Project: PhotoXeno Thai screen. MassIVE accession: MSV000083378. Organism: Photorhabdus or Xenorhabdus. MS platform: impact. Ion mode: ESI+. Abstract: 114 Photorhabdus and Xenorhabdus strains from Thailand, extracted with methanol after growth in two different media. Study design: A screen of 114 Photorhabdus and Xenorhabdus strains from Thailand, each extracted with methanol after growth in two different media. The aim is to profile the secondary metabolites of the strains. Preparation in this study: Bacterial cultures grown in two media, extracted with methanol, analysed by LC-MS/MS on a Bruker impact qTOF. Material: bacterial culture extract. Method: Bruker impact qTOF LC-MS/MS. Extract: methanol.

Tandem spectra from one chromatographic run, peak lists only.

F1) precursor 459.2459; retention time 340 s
457.1872 15
455.2290 19
417.2288 18
416.2365 27
416.1664 16
413.1542 26
386.1354 18
296.1510 17
274.1395 16
260.1324 15
256.0965 35
224.1240 20
204.0707 17
182.0579 19
177.1128 44
166.0894 27
144.0752 21
138.0313 15
134.0884 24
133.0855 100
116.0689 21
111.0435 20

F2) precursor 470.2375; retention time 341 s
470.2411 55
263.1482 10
241.1342 12
221.1385 8
219.1206 7
177.1124 34
175.0956 8
173.0792 7
166.0926 14
155.0983 8
155.0700 9
144.0778 18
134.0876 7
133.0851 100
131.0693 14
129.0539 9
124.0801 7
122.0640 15
113.0582 8
111.0432 19
100.0507 9
99.0429 18

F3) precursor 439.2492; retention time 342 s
439.2495 8
436.1431 6
420.1184 11
254.1436 5
234.1125 6
232.1300 8
221.1382 18
210.1161 30
199.1252 11
188.1024 42
177.1115 52
166.0902 56
155.0986 17
146.0929 6
144.0765 79
134.0903 6
133.0852 100
131.0696 10
130.0869 7
124.0796 7
122.0642 6
102.0649 8

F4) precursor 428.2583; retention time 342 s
426.2098 5
389.1893 8
345.1967 9
297.1258 7
244.0995 9
243.1508 12
221.1383 13
202.0870 7
200.1052 8
199.1265 13
193.0981 5
177.1125 45
168.1069 6
155.0989 25
146.0938 14
133.0855 100
131.0699 7
130.0846 5
124.0793 34
120.0802 6
111.0720 6
102.0669 42

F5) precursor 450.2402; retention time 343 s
450.2433 31
387.1700 3
286.1441 5
265.1646 2
243.1515 3
221.1390 12
211.1230 3
199.1248 13
178.1140 2
177.1123 44
175.0955 2
168.1073 5
166.0901 3
155.0986 31
146.0928 12
134.0886 3
133.0854 100
131.0692 4
124.0796 25
117.0911 3
111.0714 5
102.0662 42

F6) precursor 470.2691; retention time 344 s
461.7682 14
461.2662 25
276.1551 7
265.1630 5
254.1445 13
241.1358 8
232.1292 17
221.1379 13
210.1171 16
188.1035 25
177.1123 36
166.0899 53
155.0991 5
155.0711 6
144.0767 57
134.0901 7
133.0852 100
131.0696 7
122.0640 7
111.0431 8
102.0671 6
99.0428 5

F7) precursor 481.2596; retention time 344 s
481.2546 31
477.7353 17
477.2354 20
437.2320 18
407.1569 20
393.2076 20
345.1589 18
296.1531 24
244.0981 55
230.1180 32
204.0710 40
200.1064 25
188.1035 23
177.1109 36
166.0903 29
155.0713 17
144.0773 20
133.0866 100
130.0854 18
129.0549 21
120.0806 23
116.0676 18

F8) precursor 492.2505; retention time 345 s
492.2547 92
307.1750 10
285.1604 13
263.1462 7
256.0970 12
241.1342 7
221.1396 7
210.1170 7
199.1238 9
188.1036 9
177.1123 35
166.0905 17
155.0702 15
144.0772 16
134.0874 8
133.0857 100
131.0698 12
122.0637 19
111.0429 13
102.0660 7
100.0505 7
99.0429 19

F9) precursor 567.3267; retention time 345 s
567.3282 30
565.2897 16
565.2077 23
564.1838 12
563.7924 14
503.2294 12
488.2248 12
415.2536 20
243.1245 12
234.1142 12
221.1391 22
219.1235 19
218.1180 13
195.1214 12
177.1122 31
157.0860 13
133.0852 100
129.1013 15
128.0704 26
116.0701 19
111.0431 14
99.0424 14

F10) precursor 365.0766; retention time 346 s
365.0800 4
363.1729 11
363.1406 4
347.1374 3
347.0698 5
346.1037 3
328.0953 6
303.0779 4
295.1116 12
266.1186 3
263.1392 11
261.1256 6
232.1330 19
230.1190 4
204.1381 24
200.1073 3
133.0680 8
132.0652 100
121.0826 3
120.0795 45
114.0549 3
102.0359 3

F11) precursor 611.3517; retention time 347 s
415.2549 4
375.2001 4
371.2285 5
331.1753 8
327.2010 6
287.1486 9
283.1749 11
243.1228 8
239.1484 11
221.1382 8
199.0968 7
195.1228 9
177.1119 41
175.0967 7
155.0694 7
151.0956 4
134.0891 7
133.0853 100
131.0695 6
113.0584 6
111.0433 8
95.0481 5

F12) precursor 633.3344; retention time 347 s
633.3380 100
631.3386 2
630.8323 4
630.3303 8
622.8494 6
622.3477 6
437.2361 2
292.1173 2
287.1488 2
283.1735 2
243.1218 2
239.1487 3
199.0958 2
195.1233 2
177.1117 9
175.0963 2
155.0701 3
134.0889 2
133.0853 29
131.0695 3
111.0430 3
95.0483 2

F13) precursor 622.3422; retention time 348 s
622.3464 58
611.3555 9
525.2893 10
481.2625 16
437.2358 22
393.2099 18
349.1846 18
331.1724 11
330.0685 12
314.1000 9
305.1575 14
292.1174 24
287.1485 12
261.1304 16
243.1231 14
221.1378 12
217.1040 11
177.1122 31
155.0697 8
144.0748 8
133.0856 100
95.0478 10

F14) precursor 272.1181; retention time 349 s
272.1220 100
228.0854 13
198.0904 11
189.0480 20
184.1111 11
182.0961 14
180.0802 17
170.0962 14
169.0868 13
168.0797 13
162.0367 9
156.0672 31
155.0631 52
145.0753 16
136.0748 34
129.0706 11
128.0530 13
116.0484 71
115.0533 12
108.0799 17
105.0327 13
103.0531 12

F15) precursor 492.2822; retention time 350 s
492.2851 14
483.7803 25
483.2799 34
371.2661 11
292.1172 11
279.1110 9
276.1547 13
257.1297 25
256.0982 24
254.1415 22
242.1178 14
232.1290 29
221.1373 19
214.0901 10
210.1164 25
188.1028 51
177.1120 45
166.0896 70
144.0757 48
140.0704 31
133.0854 100
112.0761 9

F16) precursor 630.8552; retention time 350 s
375.2013 5
371.2278 6
331.1751 5
327.2012 8
292.1170 5
287.1489 8
283.1757 7
243.1220 7
239.1490 10
221.1386 9
199.0960 5
195.1227 8
177.1119 33
175.0963 7
155.0701 6
137.0592 4
134.0888 5
133.0853 100
131.0692 7
113.0586 4
111.0429 7
95.0477 5

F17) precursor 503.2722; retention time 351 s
501.2611 20
292.1184 18
276.1571 6
257.1282 7
254.1426 13
244.1347 6
243.1511 7
232.1292 24
221.1379 24
210.1156 26
199.1240 10
188.1031 45
177.1122 50
166.0899 68
155.0987 15
144.0757 72
140.0694 7
134.0886 13
133.0851 100
131.0694 7
124.0795 12
102.0665 18

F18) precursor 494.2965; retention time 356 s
492.7627 7
492.2518 10
261.1302 7
258.1096 26
249.1599 10
233.1371 6
232.1328 37
221.1378 15
213.1587 7
204.1393 20
199.1249 8
177.1118 29
166.0872 7
155.0974 21
155.0696 6
146.0929 11
133.0851 100
132.0699 6
131.0695 7
124.0798 15
120.0798 25
102.0662 17

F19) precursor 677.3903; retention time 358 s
385.1734 8
375.2010 5
371.2266 5
331.1756 5
327.2011 8
287.1487 7
283.1755 9
243.1230 7
239.1491 10
221.1382 8
199.0962 4
195.1223 5
178.1161 4
177.1120 37
175.0970 6
155.0698 5
137.0593 4
134.0888 6
133.0852 100
131.0700 8
113.0589 4
111.0430 4

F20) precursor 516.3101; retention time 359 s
401.2170 8
271.1424 8
265.1592 7
255.1538 5
254.1498 34
243.1510 7
236.1264 6
232.1331 17
226.1551 35
221.1385 23
204.1379 10
199.1256 19
177.1115 52
168.1066 6
155.0985 30
146.0923 16
134.0884 6
133.0852 100
131.0704 4
124.0800 20
120.0800 12
102.0666 20

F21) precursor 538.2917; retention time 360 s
538.2947 26
290.0833 5
272.1447 5
271.1417 24
269.1039 4
268.1001 23
265.1650 8
243.1514 10
222.0945 6
221.1388 22
199.1250 23
177.1120 54
175.0967 4
166.0876 7
155.0983 35
146.0929 11
134.0882 7
133.0852 100
131.0695 5
124.0795 28
120.0794 6
102.0664 24

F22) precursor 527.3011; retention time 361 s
527.2994 10
525.6225 23
525.2921 17
508.5852 11
481.2610 20
349.1873 11
290.0820 50
261.1304 12
258.1119 10
249.1586 12
235.1448 27
232.1323 20
221.1374 15
204.1377 13
188.1029 9
183.1105 12
177.1123 32
166.0904 21
155.0972 10
144.0774 18
133.0852 100
131.0689 9

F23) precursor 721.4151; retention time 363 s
415.2547 4
375.2019 5
371.2280 4
331.1752 5
327.2013 8
287.1484 5
283.1750 9
265.1645 6
243.1226 6
239.1485 9
221.1377 12
195.1226 6
178.1151 4
177.1121 42
175.0963 6
155.0696 4
137.0591 4
134.0890 7
133.0852 100
131.0695 5
113.0580 6
95.0482 5

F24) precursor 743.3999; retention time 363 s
743.4020 100
741.4218 4
740.9219 7
740.3945 3
732.9139 3
732.4128 5
331.1750 3
327.2017 3
287.1489 3
283.1757 3
239.1480 3
221.1388 4
199.0960 3
177.1120 22
175.0968 4
137.0591 3
134.0888 4
133.0853 57
131.0696 4
113.0590 3
111.0434 3
95.0481 3

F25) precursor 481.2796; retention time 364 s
481.2832 12
459.2777 8
415.2551 7
371.2303 6
327.2014 7
283.1743 7
249.1601 6
239.1492 7
232.1336 11
221.1381 10
195.1223 11
177.1119 37
175.0961 7
168.1381 7
155.0694 5
151.0961 5
137.0581 5
134.0883 6
133.0854 100
131.0694 5
113.0590 5
111.0435 5

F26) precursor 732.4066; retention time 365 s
732.4099 29
729.3738 7
569.3154 11
525.2868 18
481.2615 16
437.2366 10
419.2280 8
393.2090 8
385.1742 10
367.1641 7
349.1838 9
331.1738 11
305.1557 7
287.1451 8
232.1326 9
221.1383 8
177.1126 33
134.0894 9
133.0854 100
132.0654 15
131.0695 12
111.0427 7

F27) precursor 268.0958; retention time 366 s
264.1579 17
225.1022 7
221.1094 7
212.0512 7
194.0949 8
190.0859 8
186.1090 8
180.0805 7
175.0880 7
174.0917 9
172.0753 20
146.0953 7
145.0638 10
144.0799 21
130.0640 25
121.0827 34
120.0802 100
117.0688 11
116.0481 8
105.0324 49
104.0502 12
103.0530 19

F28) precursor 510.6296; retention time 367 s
508.2463 5
494.2333 5
459.2788 5
415.2539 6
382.1791 31
371.2274 7
327.2014 7
283.1748 6
243.1231 5
239.1490 5
221.1383 9
199.0966 5
195.1227 7
177.1118 42
175.0967 5
155.0985 5
155.0696 6
134.0889 6
133.0851 100
131.0699 7
113.0585 8
95.0478 4

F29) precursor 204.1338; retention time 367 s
202.0782 11
190.0780 9
189.0689 8
177.9460 4
177.1503 5
176.1423 4
172.0774 4
168.0779 4
155.0614 13
145.0463 19
144.0435 100
141.0673 4
132.9413 5
129.0596 7
128.0597 8
127.0520 16
124.0750 4
121.0852 6
120.0802 19
116.0484 45
115.0541 13
103.0538 11

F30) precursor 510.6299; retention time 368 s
459.2792 7
415.2545 7
382.1800 13
371.2282 7
331.1744 5
327.2007 9
283.1746 10
265.1651 5
239.1488 9
221.1382 11
199.0959 4
195.1228 6
178.1154 5
177.1122 40
175.0959 5
155.0982 6
134.0885 7
133.0854 100
131.0696 6
113.0590 5
99.0434 4
95.0477 5

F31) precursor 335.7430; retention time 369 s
335.7463 6
333.1224 4
326.2411 4
312.2273 12
289.1691 14
261.2000 13
260.1966 94
242.1851 9
214.1624 11
213.1587 66
200.1474 6
199.1435 45
186.1682 7
185.1644 67
172.1519 9
172.1109 5
171.1490 100
148.1145 4
147.1124 96
130.0854 40
129.1015 38
105.0318 5

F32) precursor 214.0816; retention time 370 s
212.1445 25
196.0746 35
185.0716 38
183.1013 16
182.0963 51
170.0969 11
169.0877 21
168.0791 63
167.0610 100
163.0870 12
155.0736 11
154.0717 19
153.0580 22
143.0853 16
142.0723 13
141.0694 46
140.0501 43
132.1017 13
128.0604 27
115.0533 45
105.0319 13
98.0586 17

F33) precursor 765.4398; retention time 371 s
415.2523 5
401.1180 13
386.1495 8
385.1467 29
375.2012 5
371.2314 6
363.1689 7
331.1779 5
327.2021 8
309.1912 5
283.1780 5
265.1675 5
239.1510 5
221.1378 11
219.1204 6
177.1115 46
175.0975 10
155.0698 5
134.0888 8
133.0853 100
131.0685 11
113.0588 7

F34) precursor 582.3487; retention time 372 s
569.3129 9
567.2863 8
562.2993 10
561.9684 6
525.2858 10
481.2639 9
303.1014 9
261.1319 8
248.1328 6
221.1380 14
177.1114 38
175.0966 7
166.0899 12
155.0983 11
144.0753 8
134.0874 5
133.0855 100
131.0686 8
124.0789 8
113.0589 7
111.0426 5
102.0648 7

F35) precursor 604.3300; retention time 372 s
604.3353 10
397.2409 4
355.1649 3
353.2187 3
309.1893 4
265.1645 9
243.1509 12
221.1383 24
199.1256 16
178.1147 3
177.1117 58
175.0971 5
168.1070 4
155.0979 27
146.0936 10
134.0884 5
133.0852 100
131.0693 5
124.0797 23
117.0901 6
111.0720 4
102.0661 21

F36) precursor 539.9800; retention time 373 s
539.9839 16
459.2792 5
415.2533 5
371.2280 6
327.2022 7
283.1752 7
239.1490 5
221.1384 10
195.1227 5
178.1153 4
177.1120 39
175.0964 7
155.0987 5
155.0695 5
135.0717 4
134.0889 7
133.0852 100
131.0697 7
124.0792 4
113.0584 7
102.0661 4
95.0475 4

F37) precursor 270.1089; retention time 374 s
270.1127 47
256.0964 69
229.1082 24
228.1028 48
228.0848 73
226.0862 21
212.1069 41
191.1177 100
184.1131 21
182.0955 58
180.0811 50
168.0821 21
163.0888 32
156.0807 23
143.0577 29
130.0638 45
129.0687 21
120.0789 36
118.0658 20
117.0573 27
105.0316 29
103.0533 22

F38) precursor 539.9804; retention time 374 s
539.9843 16
503.3059 5
459.2796 6
415.2532 4
375.2003 3
371.2265 7
327.2015 8
287.1492 4
283.1743 7
265.1644 4
239.1497 6
221.1378 12
195.1221 6
178.1158 4
177.1120 42
175.0963 5
157.0860 4
134.0888 7
133.0853 100
131.0694 6
113.0583 5
95.0482 4

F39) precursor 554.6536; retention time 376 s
554.6591 16
503.3056 4
459.2800 5
415.2544 5
371.2281 8
327.2004 7
287.1497 4
283.1740 6
265.1638 5
239.1486 7
221.1383 11
195.1227 5
177.1123 37
175.0969 5
157.0858 4
155.0981 5
155.0703 4
134.0883 6
133.0852 100
131.0697 6
113.0591 6
102.0667 4

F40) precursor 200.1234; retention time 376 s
198.1284 36
197.1268 33
169.1324 52
161.0337 32
156.0854 29
155.0588 94
154.0719 86
143.0719 46
142.1584 39
130.0657 45
129.0677 28
128.0536 31
127.0532 39
124.1114 88
118.0628 41
116.9746 31
115.0526 64
105.0325 32
104.0506 41
100.0727 34
98.0586 100
97.9665 43

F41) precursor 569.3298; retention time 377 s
569.3322 15
415.2524 4
371.2292 4
343.2010 3
331.1764 4
327.2007 6
283.1756 7
239.1478 6
221.1385 11
199.1239 5
195.1228 5
177.1119 37
175.0958 5
157.0852 4
155.0990 4
134.0887 6
133.0853 100
131.0693 6
124.0804 4
113.0585 5
99.0424 4
95.0483 4

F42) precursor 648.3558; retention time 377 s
648.3610 36
646.3851 4
309.1910 3
265.1642 8
243.1521 11
221.1376 19
210.1152 2
199.1244 21
190.1204 3
177.1117 50
175.0968 5
168.1068 5
155.0985 21
146.0942 7
144.0768 3
134.0894 5
133.0852 100
131.0693 5
124.0796 20
117.0904 5
111.0709 2
102.0665 19

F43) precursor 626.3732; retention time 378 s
622.0065 5
576.9688 7
569.3169 5
481.2558 5
437.2362 6
415.2524 5
382.1806 6
381.1767 21
265.1643 6
243.1519 7
221.1366 8
219.1203 5
199.1261 6
177.1125 34
155.0995 10
146.0926 8
144.0765 9
134.0900 5
133.0852 100
132.0628 7
124.0787 11
102.0675 6

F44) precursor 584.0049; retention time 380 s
584.0089 15
459.2800 5
415.2537 6
371.2283 5
327.2018 6
283.1750 6
265.1648 6
239.1484 6
221.1385 12
219.1225 5
195.1225 4
178.1153 4
177.1119 44
175.0961 6
155.0990 5
155.0693 4
134.0896 7
133.0854 100
131.0699 7
124.0794 4
113.0593 5
102.0661 4

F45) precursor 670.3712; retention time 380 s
670.3750 34
668.3962 4
419.1610 4
265.1643 12
243.1516 12
221.1379 25
199.1250 15
178.1147 4
177.1122 61
175.0954 6
168.1074 4
166.0893 4
155.0983 28
146.0936 14
144.0766 4
134.0884 7
133.0855 100
132.0654 4
131.0694 7
124.0800 17
117.0897 7
102.0666 16

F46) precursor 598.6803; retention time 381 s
598.6760 10
597.0120 5
503.3055 4
459.2790 5
437.2389 4
371.2267 7
327.2012 6
283.1751 6
265.1635 6
243.1212 4
239.1477 5
221.1388 13
199.1249 4
177.1119 40
175.0956 7
166.0898 6
155.0980 6
155.0692 4
134.0890 5
133.0851 100
131.0696 9
113.0589 9

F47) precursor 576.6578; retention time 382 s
574.8066 10
574.3049 45
573.9802 8
573.6401 22
547.3333 10
525.2839 9
459.2795 9
371.2310 9
362.1065 9
330.1290 8
327.2032 10
309.1916 9
265.1646 8
252.1037 10
221.1389 17
199.1235 8
177.1120 79
166.0900 11
160.0428 9
155.0985 15
133.0849 100
117.0895 9

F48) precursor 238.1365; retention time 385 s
238.1370 11
235.2140 10
210.1025 11
198.0887 9
194.0536 9
191.0861 17
170.0978 9
165.0703 16
146.0607 26
143.0589 12
132.0449 33
130.0282 20
129.0439 46
128.0617 10
121.0841 11
120.0794 100
120.0431 20
117.0669 9
115.0529 9
105.0707 10
105.0331 24
103.0531 26

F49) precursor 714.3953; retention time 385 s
714.3987 83
712.4227 5
711.9172 7
349.1528 9
265.1661 10
243.1515 10
221.1380 27
199.1249 18
188.1033 5
177.1123 46
175.0962 7
168.1078 5
166.0901 9
155.0983 20
146.0937 8
144.0764 7
134.0900 7
133.0851 100
131.0695 12
124.0801 17
117.0899 7
102.0668 13

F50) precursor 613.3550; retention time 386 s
613.3516 5
459.2788 6
415.2538 6
371.2261 5
363.1709 5
349.1527 6
327.2009 6
309.1914 5
283.1728 9
265.1662 7
239.1469 7
221.1390 19
177.1120 45
175.0966 6
157.0850 7
155.0989 9
155.0692 6
134.0883 7
133.0852 100
131.0703 5
124.0796 6
117.0908 6

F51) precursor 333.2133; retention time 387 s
315.1489 25
289.1700 20
287.1567 16
286.1236 16
273.1374 34
246.0909 31
245.0960 18
235.1220 17
232.1322 19
230.0963 23
228.0800 18
218.0967 33
217.1007 29
202.0782 17
191.0858 47
162.0369 18
156.0800 100
130.0645 26
129.0692 84
120.0812 22
115.0534 21
104.0515 32

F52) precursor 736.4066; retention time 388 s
736.4114 79
734.4390 8
733.9315 9
381.1792 24
364.1721 20
363.1702 64
309.1913 6
243.1510 12
235.0748 15
221.1387 26
199.1253 10
177.1122 53
175.0959 5
166.0901 8
155.0985 15
146.0927 12
144.0765 7
134.0880 8
133.0851 100
124.0795 18
117.0904 6
102.0662 15

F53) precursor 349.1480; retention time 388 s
349.1506 30
347.1771 68
347.0713 100
319.0732 40
287.1544 29
227.1188 58
201.0490 51
199.1245 25
191.0849 23
186.1269 34
160.0220 58
145.0750 24
144.0797 23
144.0438 60
140.1065 97
130.0637 34
129.0678 24
120.0794 65
118.0651 26
115.0530 23
105.0326 86
95.0580 26

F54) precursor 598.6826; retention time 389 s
596.3214 13
381.1822 32
364.1755 17
363.1711 68
327.2015 11
283.1749 7
281.0983 8
265.1656 16
243.1570 15
235.0719 8
221.1392 26
199.1216 11
178.1149 13
177.1118 65
160.0421 19
155.0985 17
146.0924 9
146.0274 12
134.0880 11
133.0852 100
124.0801 13
102.0678 12

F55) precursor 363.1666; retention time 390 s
318.1457 7
301.1701 7
281.0989 9
247.1123 8
236.1066 16
235.0940 15
234.0912 100
195.0911 10
192.0928 7
191.0854 10
168.0810 7
164.0713 7
158.0604 11
148.0420 10
130.0857 16
130.0639 9
129.0703 6
128.0694 18
120.0807 32
105.0321 15
104.0491 24
103.0522 7

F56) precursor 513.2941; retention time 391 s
298.1684 5
287.1702 7
276.1558 6
265.1652 10
254.1422 15
243.1513 11
232.1296 23
221.1379 23
210.1166 24
199.1244 19
188.1031 36
177.1119 56
168.1075 8
166.0902 41
155.0984 24
146.0936 14
144.0763 41
133.0853 100
131.0688 5
124.0798 30
117.0907 6
102.0667 23

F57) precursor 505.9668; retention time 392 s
505.9707 3
309.1915 5
265.1641 13
243.1518 18
221.1382 33
199.1252 36
190.1193 4
188.1032 3
178.1149 4
177.1121 70
175.0989 3
168.1065 12
155.0986 57
146.0932 21
144.0755 3
134.0892 4
133.0852 100
131.0699 5
124.0800 39
117.0903 5
111.0718 5
102.0663 33

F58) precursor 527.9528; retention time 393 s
527.9570 46
283.1437 10
281.0992 10
266.1176 27
265.1649 13
254.1427 15
243.1512 15
238.1225 12
232.1297 21
221.1379 40
210.1167 26
199.1243 25
188.1028 38
177.1118 61
168.1071 10
166.0898 56
155.0988 31
146.0928 17
144.0762 47
133.0855 100
124.0799 35
102.0662 27

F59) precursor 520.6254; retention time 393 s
305.1265 15
287.1780 3
272.1257 7
265.1645 12
243.1513 17
238.1409 4
221.1383 37
210.1170 3
199.1254 33
190.1205 4
177.1121 72
168.1066 10
166.0908 3
155.0984 49
146.0929 23
134.0891 5
133.0853 100
131.0695 4
124.0798 39
117.0900 4
111.0718 4
102.0664 31

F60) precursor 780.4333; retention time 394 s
780.4384 43
778.4617 6
777.9578 8
387.1365 5
379.1640 5
331.1640 8
266.1168 7
265.1635 9
243.1507 13
221.1377 19
216.1014 5
199.1253 10
177.1118 51
175.0956 12
155.0980 18
146.0925 12
134.0884 7
133.0851 100
131.0691 7
124.0805 13
113.0589 6
102.0650 9

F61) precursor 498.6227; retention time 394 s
427.2171 11
420.0889 10
411.2177 12
283.1454 39
282.1056 12
281.0996 72
280.0986 12
266.1171 57
251.1465 24
250.1437 100
238.1224 32
232.1298 17
221.1385 12
216.1585 37
210.1156 14
201.1022 14
199.1246 11
177.1125 33
166.0875 48
144.0770 17
133.0854 25
124.0795 13

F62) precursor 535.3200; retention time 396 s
309.1908 4
287.1773 4
265.1644 16
243.1516 18
221.1382 36
219.1234 3
199.1252 28
190.1207 4
178.1156 3
177.1120 62
175.0970 4
168.1065 10
155.0983 45
146.0932 22
144.0767 3
134.0887 5
133.0851 100
131.0696 3
124.0796 32
117.0901 3
111.0720 5
102.0666 27

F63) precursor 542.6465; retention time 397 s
299.1725 12
291.1115 10
276.1532 8
265.1637 11
257.8148 7
254.1432 12
243.1500 12
232.1287 21
221.1379 26
210.1158 25
199.1252 21
188.1029 40
177.1123 64
168.1068 11
166.0901 51
155.0979 25
146.0930 14
144.0764 32
134.0890 9
133.0853 100
124.0800 36
102.0663 30
